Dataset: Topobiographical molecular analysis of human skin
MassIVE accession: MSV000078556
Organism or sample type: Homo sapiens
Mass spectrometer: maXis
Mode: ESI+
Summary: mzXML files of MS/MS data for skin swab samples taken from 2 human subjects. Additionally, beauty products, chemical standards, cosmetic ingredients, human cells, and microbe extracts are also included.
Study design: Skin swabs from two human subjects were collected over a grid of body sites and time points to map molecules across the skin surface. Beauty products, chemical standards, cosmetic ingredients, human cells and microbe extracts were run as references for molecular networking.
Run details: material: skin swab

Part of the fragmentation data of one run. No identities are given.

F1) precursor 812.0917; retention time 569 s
(809.613 100)
(810.114 84)
(812.093 80)
(173.152 20)
(365.133 18)
(283.263 13)
(115.113 12)
(117.091 10)
(231.194 9)
(577.302 9)
(341.266 9)
(233.176 9)
(808.683 8)
(177.091 8)
(366.138 7)
(362.157 6)
(561.386 5)
(377.191 5)

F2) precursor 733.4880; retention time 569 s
(733.486 100)
(207.100 14)
(233.084 14)
(730.523 12)
(731.525 10)
(353.159 7)
(309.274 7)
(561.339 7)
(147.079 6)
(235.087 6)
(193.092 5)
(205.088 5)
(255.225 5)
(261.074 5)
(297.094 5)
(409.218 5)
(488.275 5)
(673.476 5)

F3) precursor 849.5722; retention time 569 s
(849.566 100)
(847.551 6)
(724.434 6)
(846.625 5)
(342.277 5)
(366.133 5)
(723.428 5)
(365.136 4)
(577.369 4)
(273.190 4)
(814.580 4)
(337.102 4)
(509.316 4)
(847.620 4)
(578.388 4)
(101.059 3)
(111.044 3)
(226.146 3)

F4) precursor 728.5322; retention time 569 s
(353.158 100)
(539.355 48)
(233.079 42)
(207.100 34)
(409.221 31)
(297.094 29)
(261.075 27)
(279.084 21)
(465.281 20)
(354.160 20)
(651.480 19)
(187.074 19)
(652.477 18)
(337.101 17)
(189.091 16)
(234.081 16)
(206.089 16)
(215.069 15)

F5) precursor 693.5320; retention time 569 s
(693.528 100)
(115.111 16)
(691.503 14)
(255.229 13)
(233.173 10)
(256.235 9)
(685.517 9)
(173.154 8)
(105.033 8)
(159.134 8)
(690.541 8)
(231.195 7)
(309.273 7)
(117.089 7)
(271.216 7)
(310.283 7)
(685.017 7)
(691.012 7)

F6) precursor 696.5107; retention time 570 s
(693.531 100)
(694.032 74)
(696.511 68)
(694.539 44)
(173.152 21)
(117.091 17)
(231.194 11)
(289.235 10)
(233.175 9)
(115.112 9)
(685.512 8)
(687.483 7)
(693.860 7)
(281.248 7)
(116.110 7)
(185.134 6)
(298.722 6)
(347.296 6)

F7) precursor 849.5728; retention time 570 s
(849.570 100)
(723.422 9)
(509.307 9)
(847.552 5)
(845.617 5)
(577.380 4)
(724.433 4)
(141.113 4)
(846.610 4)
(709.393 3)
(283.259 3)
(495.293 3)
(366.152 3)
(510.303 3)
(111.047 2)
(272.156 2)
(130.055 2)
(229.083 2)

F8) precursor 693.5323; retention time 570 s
(693.530 100)
(115.110 14)
(173.150 13)
(117.091 13)
(309.277 7)
(256.226 7)
(691.520 7)
(685.512 6)
(175.131 6)
(255.227 6)
(690.503 6)
(381.119 6)
(686.013 6)
(365.139 5)
(687.999 5)
(685.022 5)
(353.074 5)
(691.467 5)

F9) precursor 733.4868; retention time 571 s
(733.485 100)
(233.080 17)
(354.165 10)
(730.525 10)
(309.283 10)
(731.520 9)
(207.102 9)
(261.072 9)
(234.083 9)
(542.364 8)
(119.086 7)
(410.222 7)
(189.088 7)
(483.306 7)
(239.081 6)
(255.231 6)
(297.098 6)
(561.338 6)

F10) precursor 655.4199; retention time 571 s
(655.416 100)
(312.297 9)
(177.091 6)
(337.102 6)
(178.093 4)
(179.098 4)
(309.275 4)
(311.293 4)
(365.140 4)
(619.490 3)
(283.264 3)
(295.177 3)
(313.159 3)
(459.359 3)
(339.115 2)
(521.206 2)
(338.107 2)
(313.296 2)

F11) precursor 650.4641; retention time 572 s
(177.090 100)
(311.294 92)
(337.102 32)
(377.193 23)
(312.297 20)
(650.464 18)
(105.033 16)
(511.395 15)
(178.094 13)
(512.400 12)
(338.104 10)
(111.041 7)
(378.200 7)
(633.435 6)
(123.042 6)
(648.484 4)

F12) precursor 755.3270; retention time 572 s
(755.321 100)
(365.132 41)
(735.347 16)
(753.554 16)
(353.160 13)
(234.181 13)
(366.141 12)
(734.341 11)
(753.057 11)
(426.289 11)
(484.299 9)
(247.159 9)
(313.088 9)
(165.011 8)
(221.072 8)
(727.919 8)
(251.057 8)
(322.909 8)

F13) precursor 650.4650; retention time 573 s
(311.292 100)
(177.091 99)
(337.104 69)
(338.106 34)
(650.461 29)
(377.194 27)
(312.298 25)
(105.033 17)
(378.197 15)
(511.398 14)
(255.231 13)
(123.044 12)
(512.402 11)
(178.093 10)
(634.439 10)
(339.110 8)
(195.095 8)
(636.459 8)

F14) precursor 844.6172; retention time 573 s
(844.614 100)
(341.268 43)
(828.576 31)
(555.382 30)
(111.044 26)
(723.427 23)
(342.271 22)
(129.054 21)
(577.368 20)
(701.451 19)
(215.126 18)
(509.311 18)
(827.582 17)
(829.600 15)
(355.278 14)
(488.337 13)
(101.061 13)
(556.395 13)

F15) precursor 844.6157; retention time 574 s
(844.612 100)
(341.267 40)
(555.386 33)
(827.586 28)
(215.127 21)
(828.584 18)
(111.041 17)
(723.430 15)
(509.307 13)
(129.055 13)
(702.456 11)
(469.309 10)
(557.301 10)
(577.380 9)
(701.445 9)
(216.123 8)
(365.139 8)
(101.059 8)

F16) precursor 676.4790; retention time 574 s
(365.134 100)
(177.091 67)
(337.309 62)
(337.104 60)
(338.311 22)
(537.413 18)
(366.139 18)
(338.107 16)
(377.192 16)
(676.472 13)
(659.452 12)
(465.356 9)
(283.261 8)
(105.032 8)
(215.152 7)
(111.043 6)
(121.104 6)
(173.153 6)

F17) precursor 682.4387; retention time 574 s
(365.135 100)
(682.436 88)
(337.104 59)
(366.137 47)
(338.104 30)
(231.197 16)
(367.140 16)
(173.152 11)
(270.223 8)
(327.077 7)
(365.221 7)
(377.193 7)
(510.379 7)
(250.118 6)
(403.246 6)
(679.544 6)
(679.451 6)
(151.114 6)

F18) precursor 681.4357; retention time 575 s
(681.432 100)
(365.136 59)
(337.104 36)
(366.138 17)
(177.089 10)
(338.109 8)
(367.139 4)
(338.312 4)
(337.307 4)
(178.091 3)
(339.311 3)
(105.033 3)
(106.036 3)
(233.177 3)
(231.195 3)

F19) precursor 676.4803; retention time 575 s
(177.090 100)
(365.135 86)
(337.308 65)
(337.105 47)
(377.194 33)
(338.313 26)
(105.032 24)
(366.139 19)
(465.356 13)
(537.414 10)
(178.093 10)
(378.194 10)
(659.449 9)
(676.477 8)
(95.087 7)
(338.111 7)
(466.349 6)
(309.277 5)

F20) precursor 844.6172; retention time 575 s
(844.610 100)
(341.267 90)
(827.583 42)
(111.043 33)
(828.589 26)
(555.388 24)
(129.054 22)
(701.442 19)
(723.426 17)
(342.271 15)
(215.126 15)
(509.306 15)
(577.369 13)
(147.064 13)
(101.058 12)
(829.587 12)
(702.439 11)
(151.109 9)

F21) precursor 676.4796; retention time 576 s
(365.135 100)
(337.102 59)
(177.089 30)
(366.137 15)
(338.107 13)
(676.484 12)
(283.257 10)
(337.309 9)
(674.516 7)
(309.277 6)
(105.035 6)
(281.244 6)
(537.410 6)
(338.312 5)
(673.505 5)
(279.137 5)
(307.262 4)
(377.204 4)

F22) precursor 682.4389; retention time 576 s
(365.135 100)
(337.104 41)
(366.134 33)
(338.104 18)
(367.142 12)
(682.434 10)
(355.071 7)
(173.156 6)
(371.101 6)
(679.489 6)
(680.547 6)
(339.110 6)
(115.110 6)
(407.307 5)
(679.531 5)
(214.154 4)
(241.193 4)
(378.280 4)

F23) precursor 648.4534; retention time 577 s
(648.452 100)
(337.102 81)
(213.074 29)
(338.114 25)
(646.480 16)
(645.461 13)
(309.136 10)
(101.063 9)
(213.185 9)
(455.340 9)
(181.112 9)
(361.193 8)
(163.119 7)
(343.273 7)
(644.115 7)
(149.051 7)
(190.115 7)
(215.146 7)

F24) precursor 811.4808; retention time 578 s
(365.134 100)
(366.138 38)
(173.151 26)
(809.608 21)
(809.688 19)
(283.261 14)
(177.088 12)
(510.298 10)
(577.301 10)
(555.358 10)
(577.889 9)
(601.320 9)
(795.410 9)
(113.096 9)
(620.479 9)
(808.673 9)
(199.126 9)
(175.129 8)

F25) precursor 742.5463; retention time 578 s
(205.086 100)
(381.227 75)
(269.100 70)
(251.091 64)
(553.371 43)
(161.096 40)
(493.347 25)
(233.079 23)
(554.369 21)
(223.096 20)
(177.088 20)
(665.501 19)
(270.107 17)
(666.492 17)
(308.145 17)
(207.099 16)
(187.077 15)
(206.087 15)

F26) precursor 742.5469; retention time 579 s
(269.100 100)
(205.084 91)
(251.089 70)
(553.371 60)
(381.224 60)
(441.244 39)
(665.498 29)
(382.230 28)
(270.103 25)
(252.089 24)
(206.088 21)
(551.412 21)
(554.370 21)
(493.359 18)
(309.273 18)
(311.110 17)
(442.244 16)
(231.196 16)

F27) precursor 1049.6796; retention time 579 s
(1049.671 100)
(923.534 10)
(710.422 9)
(924.530 8)
(201.106 7)
(252.188 7)
(709.406 7)
(1046.671 7)
(1046.741 7)
(423.183 7)
(415.230 7)
(672.908 7)
(967.437 7)
(510.307 6)
(495.311 6)
(583.263 4)
(777.476 4)

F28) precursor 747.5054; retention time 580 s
(747.500 100)
(744.539 40)
(745.539 26)
(205.085 22)
(187.077 11)
(141.104 10)
(365.139 10)
(745.407 10)
(147.077 10)
(251.093 10)
(310.281 10)
(743.517 9)
(309.282 9)
(252.093 8)
(744.053 8)
(111.082 7)
(247.085 7)
(455.800 7)

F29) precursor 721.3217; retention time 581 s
(721.316 100)
(177.091 13)
(381.112 13)
(283.264 13)
(307.264 11)
(294.130 11)
(105.032 10)
(208.136 10)
(173.150 7)
(269.144 6)
(270.213 6)
(308.264 6)
(185.129 5)
(224.958 5)
(250.165 5)
(706.246 5)
(214.147 5)
(231.197 5)

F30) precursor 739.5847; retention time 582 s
(269.100 100)
(308.149 47)
(381.227 42)
(187.075 33)
(553.374 24)
(251.090 23)
(550.407 23)
(234.149 22)
(233.079 21)
(205.085 20)
(493.350 20)
(215.072 19)
(159.078 17)
(665.498 17)
(216.137 15)
(438.285 14)
(290.134 13)
(189.087 12)

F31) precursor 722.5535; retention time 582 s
(722.549 100)
(283.257 56)
(173.151 36)
(720.629 29)
(177.091 27)
(250.145 22)
(284.270 19)
(599.280 19)
(337.100 18)
(399.175 18)
(308.260 18)
(377.200 16)
(117.088 15)
(714.547 15)
(719.513 14)
(383.266 13)
(183.099 13)
(115.111 13)

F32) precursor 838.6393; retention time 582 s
(838.634 100)
(173.152 41)
(541.115 34)
(836.564 22)
(309.279 22)
(231.192 18)
(834.556 16)
(291.072 15)
(117.091 15)
(835.550 14)
(835.729 14)
(329.224 14)
(349.252 13)
(836.691 12)
(116.083 11)
(365.132 11)
(837.102 11)
(115.110 10)

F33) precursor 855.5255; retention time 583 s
(855.522 100)
(851.578 9)
(852.578 6)
(178.094 6)
(311.295 6)
(177.091 6)
(105.031 5)
(853.571 5)
(545.236 4)
(512.396 4)
(546.238 3)
(853.650 3)
(511.385 3)
(378.199 3)
(618.313 3)
(123.044 2)
(255.159 2)
(385.796 2)

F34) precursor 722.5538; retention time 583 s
(722.550 100)
(381.109 40)
(720.634 31)
(720.532 24)
(307.261 23)
(550.404 23)
(720.198 22)
(115.108 21)
(283.266 21)
(173.155 20)
(714.550 18)
(233.172 18)
(715.033 17)
(452.331 17)
(337.100 16)
(648.523 16)
(422.346 16)
(720.581 14)

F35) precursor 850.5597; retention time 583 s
(850.571 100)
(311.292 40)
(177.090 30)
(509.309 21)
(111.042 13)
(723.427 11)
(377.194 11)
(511.398 8)
(105.033 7)
(577.302 6)
(129.059 5)
(107.965 5)
(201.112 5)
(378.199 5)
(846.617 4)
(577.369 4)
(578.298 4)
(110.107 4)

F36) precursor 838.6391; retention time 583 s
(838.631 100)
(173.153 35)
(291.216 24)
(541.121 23)
(836.714 21)
(542.127 19)
(231.198 17)
(310.280 17)
(309.283 16)
(311.287 16)
(371.237 16)
(834.689 15)
(836.947 14)
(835.642 13)
(174.153 11)
(175.134 11)
(835.555 11)
(183.204 10)

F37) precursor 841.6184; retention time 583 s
(341.269 100)
(838.634 76)
(841.617 70)
(839.135 62)
(839.641 56)
(555.388 38)
(173.155 25)
(115.113 19)
(342.268 19)
(839.447 17)
(116.116 16)
(541.118 15)
(838.454 15)
(231.189 14)
(837.656 14)
(291.076 13)
(197.115 13)
(337.107 12)

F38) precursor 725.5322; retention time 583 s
(722.554 100)
(723.056 95)
(722.318 95)
(725.529 95)
(723.560 53)
(723.326 38)
(337.102 29)
(721.322 24)
(381.104 18)
(365.137 16)
(284.269 13)
(269.104 13)
(115.111 12)
(231.200 11)
(369.259 11)
(173.153 10)
(250.145 10)
(512.348 10)

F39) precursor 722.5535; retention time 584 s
(722.550 100)
(283.260 16)
(173.153 12)
(381.108 10)
(117.089 8)
(714.542 6)
(720.637 5)
(714.035 5)
(719.883 5)
(365.129 5)
(366.142 5)
(371.247 4)
(231.198 4)
(115.111 4)
(217.097 3)
(379.912 3)
(674.286 3)
(405.824 3)

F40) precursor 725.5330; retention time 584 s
(725.532 100)
(722.550 100)
(723.053 82)
(722.322 78)
(723.552 53)
(723.327 38)
(721.317 37)
(173.154 23)
(115.112 21)
(337.103 21)
(365.134 19)
(233.172 18)
(251.091 9)
(283.263 9)
(721.532 9)
(231.194 9)
(117.088 9)
(366.136 9)

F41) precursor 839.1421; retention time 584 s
(839.136 100)
(541.108 23)
(173.152 17)
(115.111 16)
(291.078 12)
(227.196 12)
(836.561 11)
(835.570 10)
(830.128 8)
(544.941 8)
(837.638 8)
(233.174 8)
(835.706 8)
(175.130 8)
(834.694 7)
(231.194 7)
(364.175 6)
(232.194 6)

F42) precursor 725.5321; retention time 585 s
(722.550 100)
(725.532 84)
(723.052 65)
(722.322 44)
(723.556 42)
(173.155 21)
(723.321 15)
(721.318 15)
(117.090 13)
(337.101 12)
(365.132 12)
(175.132 11)
(714.542 10)
(381.103 6)
(382.116 6)
(231.197 6)
(189.149 5)
(115.110 5)

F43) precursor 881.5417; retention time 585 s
(881.537 100)
(177.091 20)
(178.096 8)
(338.309 6)
(378.198 6)
(337.311 5)
(545.241 5)
(537.421 5)
(123.117 4)
(878.590 4)
(879.712 4)
(878.704 4)
(879.566 4)
(243.159 4)
(309.281 4)
(339.317 4)
(589.407 4)
(123.044 3)

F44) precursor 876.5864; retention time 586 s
(177.091 100)
(876.582 99)
(337.309 84)
(377.193 41)
(105.032 24)
(537.409 23)
(111.044 22)
(123.042 22)
(101.057 14)
(338.313 14)
(505.239 14)
(860.574 13)
(577.297 13)
(265.250 11)
(378.192 11)
(255.157 10)
(578.300 10)
(175.134 9)

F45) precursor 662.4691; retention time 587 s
(662.465 100)
(365.132 32)
(225.070 25)
(283.259 23)
(108.087 13)
(152.079 13)
(473.369 13)
(330.252 13)
(145.099 12)
(414.820 12)
(510.895 12)
(241.194 12)
(251.090 12)
(133.062 11)
(137.099 11)
(231.197 11)
(272.192 11)
(360.249 11)

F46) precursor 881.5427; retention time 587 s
(881.539 100)
(877.597 11)
(277.124 8)
(878.720 8)
(155.129 8)
(559.428 8)
(192.149 7)
(99.082 7)
(175.951 7)
(233.172 7)
(300.145 7)
(353.275 7)
(439.367 7)
(564.806 7)
(879.624 7)
(105.033 7)
(302.198 7)
(337.315 7)

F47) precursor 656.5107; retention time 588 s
(225.075 100)
(467.335 47)
(468.339 16)
(226.078 12)
(355.207 11)
(243.084 11)
(151.075 11)
(179.069 10)
(337.199 9)
(282.135 8)
(207.065 7)
(579.459 7)
(264.125 7)
(309.278 6)
(133.064 6)
(105.069 6)
(197.080 5)
(180.073 5)

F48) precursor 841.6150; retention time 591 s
(839.134 100)
(839.633 78)
(838.633 73)
(841.614 68)
(346.167 19)
(318.177 13)
(115.112 12)
(231.192 9)
(173.151 9)
(233.173 9)
(837.609 8)
(839.570 8)
(226.945 7)
(175.126 7)
(830.116 7)
(541.114 7)
(679.469 7)
(328.148 6)

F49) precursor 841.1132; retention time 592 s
(838.633 100)
(839.135 81)
(841.114 56)
(117.089 25)
(115.112 22)
(231.187 20)
(173.154 17)
(185.137 17)
(346.165 16)
(783.555 14)
(837.616 13)
(429.276 11)
(782.558 11)
(839.570 11)
(267.171 11)
(425.305 10)
(837.098 10)
(226.955 10)

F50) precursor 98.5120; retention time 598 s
(90.008 100)
(95.955 68)

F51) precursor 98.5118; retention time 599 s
(90.008 100)
(89.009 93)
(89.033 93)

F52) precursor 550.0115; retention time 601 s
(526.996 100)
(538.502 84)
(539.005 45)
(527.495 37)
(537.494 30)
(115.959 29)
(539.504 27)
(527.999 26)
(508.980 16)
(529.499 16)
(540.497 15)
(540.004 14)
(545.953 14)
(538.013 13)
(454.934 13)
(337.107 12)
(525.995 12)
(95.009 11)
